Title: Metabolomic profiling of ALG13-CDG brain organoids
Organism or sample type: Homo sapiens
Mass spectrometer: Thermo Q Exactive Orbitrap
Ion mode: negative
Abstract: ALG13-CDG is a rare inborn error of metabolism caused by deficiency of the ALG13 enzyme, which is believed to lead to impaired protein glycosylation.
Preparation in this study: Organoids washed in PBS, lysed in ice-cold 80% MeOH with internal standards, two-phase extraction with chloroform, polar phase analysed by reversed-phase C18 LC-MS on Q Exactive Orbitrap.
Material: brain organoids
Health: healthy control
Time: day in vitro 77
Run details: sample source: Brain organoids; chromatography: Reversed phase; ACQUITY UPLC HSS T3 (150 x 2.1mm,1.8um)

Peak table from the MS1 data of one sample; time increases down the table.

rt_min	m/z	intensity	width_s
23.09	371.255	9.6e5	13
23.09	372.239	4.7e5	13
23.09	308.117	4.3e5	13
23.10	339.301	2.5e6	21
23.10	375.278	9.0e5	19
23.10	168.139	6.5e5	15
23.10	427.318	6.5e5	20
23.10	499.303	4.7e5	27
23.10	442.300	4.5e5	12
23.11	399.322	1.3e7	21
23.12	130.944	1.6e7	4
23.12	128.080	6.1e5	14
23.13	285.182	7.4e5	31
23.13	147.030	5.1e5	21
23.15	127.077	8.6e6	17
23.15	498.319	5.2e5	10
23.16	209.080	4.2e5	13
23.18	240.124	1.8e6	56
23.19	128.108	7.2e6	3
23.20	212.136	5.8e5	13
23.20	566.418	5.7e5	14
23.20	165.056	4.9e5	12
23.21	238.145	3.4e6	17
23.21	212.125	4.3e5	4
23.22	353.280	9.6e6	21
23.23	209.106	8.7e5	16
23.23	220.134	5.2e5	18
23.24	353.048	6.8e6	10
23.24	201.113	2.7e6	14
23.24	461.263	1.1e6	9
23.24	497.323	5.9e5	15
23.24	239.148	4.5e5	17
23.25	439.281	5.6e6	9
23.25	226.138	2.5e6	3
23.25	298.165	1.4e6	18
23.25	226.134	5.2e5	6
23.25	354.064	4.8e5	11
23.26	469.292	1.6e6	15
23.26	580.434	1.3e6	9
23.26	465.297	8.1e5	10
23.26	262.121	5.6e5	13
23.26	324.121	4.9e5	13
23.26	566.455	2.4e6	9
23.26	227.142	2.2e6	13
23.26	456.316	5.1e5	16
23.27	436.219	4.2e6	14
23.27	322.132	1.2e6	14
23.27	388.270	5.7e5	14
23.27	471.308	5.6e5	15
23.27	401.265	4.4e5	15
23.27	225.100	4.2e5	12
23.28	475.279	3.0e6	11
23.28	385.270	2.6e6	15
23.28	386.254	7.0e5	13
23.28	513.319	5.7e5	17
23.28	326.069	4.3e5	14
23.29	308.147	8.6e6	14
23.29	328.249	1.1e6	16
23.30	248.165	4.8e5	25
23.31	270.243	6.4e6	15
23.31	390.150	8.1e5	15
23.31	226.181	4.1e5	9
23.32	507.345	6.9e5	13
23.33	270.134	2.4e6	13
23.33	192.139	8.9e5	46
23.33	439.318	8.0e5	15
23.34	282.134	8.1e5	11
23.34	244.119	5.9e5	17
23.35	525.355	2.5e6	13
23.35	481.292	2.1e6	11
23.35	468.345	4.5e5	13
23.37	256.119	7.1e5	17
23.37	224.093	4.7e5	13
23.37	271.138	4.2e5	10
23.38	226.152	2.0e6	11
23.38	527.407	7.2e5	11
23.38	437.223	5.3e5	5
23.39	313.213	1.9e6	16
23.39	438.286	7.3e5	10
23.39	210.114	7.0e5	58
23.39	164.084	4.4e5	16
23.41	528.329	6.9e5	15
23.42	314.197	1.5e6	14
23.42	450.297	7.0e5	12
23.43	271.155	2.1e6	17
23.43	300.145	5.0e5	51
23.44	281.187	5.9e5	16
23.45	198.114	1.5e6	15
23.46	228.160	6.8e6	40
23.46	338.269	5.3e5	14
23.47	212.137	1.8e6	5
23.49	223.145	5.4e6	17
23.51	509.360	7.7e5	19
23.52	282.207	4.6e6	16
23.52	212.137	3.0e6	3
23.52	379.296	2.2e6	14
23.52	301.213	1.9e6	19
23.52	495.344	4.4e5	18
23.54	130.944	1.3e7	5
23.54	241.192	9.2e5	17
23.54	229.164	8.7e5	40
23.55	314.160	1.1e6	51
23.58	130.944	1.4e7	2
23.58	139.077	7.1e6	18
23.59	85.030	1.2e6	20
23.60	355.259	9.5e5	20
23.60	264.197	7.5e5	16
23.60	230.140	6.7e5	18
23.61	221.130	5.7e5	15
23.61	199.098	5.0e5	16
23.62	130.944	1.4e7	10
23.62	196.098	4.5e6	13
23.62	253.156	2.6e6	13
23.62	252.160	1.3e6	51
23.62	127.113	9.4e5	13
23.63	342.228	2.9e6	20
23.63	185.118	4.3e5	32
23.66	319.215	6.2e5	18
23.68	383.255	4.8e5	13
23.69	210.150	1.0e7	39
23.70	206.119	1.1e6	20
23.70	329.244	8.6e5	25
23.70	168.139	6.3e5	19
23.71	343.259	9.4e6	24
23.71	329.208	6.7e5	15
23.72	283.239	1.5e6	21
23.72	510.392	7.9e5	14
23.72	194.119	4.4e5	20
23.73	129.092	1.6e6	36
23.73	295.202	1.1e6	18
23.73	359.254	4.6e5	36
23.75	455.313	2.3e6	13
23.75	296.186	2.3e6	22
23.75	200.166	7.8e5	14
23.76	207.150	3.8e6	25
23.76	411.323	2.4e6	13
23.76	274.166	1.9e6	18
23.76	354.283	8.4e5	16
23.76	264.137	6.3e5	13
23.76	523.339	6.2e5	14
23.77	212.166	9.0e6	18
23.77	507.345	5.2e5	11
23.78	224.166	1.4e6	41
23.79	273.182	4.3e5	14
23.82	340.212	5.7e6	17
23.83	279.207	4.6e5	22
23.84	214.145	3.7e6	29
23.84	159.122	6.3e5	169
23.86	270.134	7.9e6	12
23.87	355.223	4.9e5	17
23.87	281.223	4.6e5	24
23.88	529.423	4.3e5	7
23.90	213.113	1.2e7	12
23.90	199.134	8.7e5	25
23.90	382.257	4.6e5	18
23.91	169.123	1.5e6	11
23.92	467.313	1.2e6	9
23.92	510.329	6.7e5	12
23.92	541.423	6.6e5	9
23.93	180.103	7.5e5	22
23.93	243.171	6.5e5	30
23.93	229.144	5.5e5	24
23.94	286.166	2.0e6	20
23.95	300.181	1.5e7	13
23.95	240.160	1.4e7	15
23.95	222.150	2.9e6	18
23.95	182.119	1.1e6	16
23.95	370.259	9.2e5	16
23.95	169.017	6.8e5	156
23.95	276.137	6.3e5	12
23.96	123.082	1.5e6	13
23.97	215.129	3.3e6	13
23.97	224.093	5.5e5	12
23.98	357.238	5.9e5	28
23.98	223.153	4.3e5	16
23.99	242.132	5.9e5	13
24.00	282.171	2.6e6	31
24.00	144.103	1.2e6	28
24.00	272.150	6.1e5	20
24.01	370.186	8.2e5	14
24.01	484.311	4.8e5	10
24.03	254.176	6.1e5	24
24.04	130.944	1.4e7	5
24.04	170.155	6.1e6	13
24.04	324.142	2.8e6	13
24.04	485.287	2.8e6	10
24.04	483.308	1.8e6	12
24.04	342.064	1.8e6	12
24.05	452.214	2.0e6	13
24.06	198.150	1.1e6	17
24.06	485.323	7.7e5	10
24.06	243.137	6.7e5	13
24.06	250.181	6.6e5	17
24.09	253.192	3.7e6	12
24.09	328.176	5.6e5	40
24.09	169.012	5.2e5	166
24.10	283.103	1.3e6	111
24.11	366.262	1.2e6	10
24.11	525.428	5.2e5	6
24.11	99.009	4.7e5	64
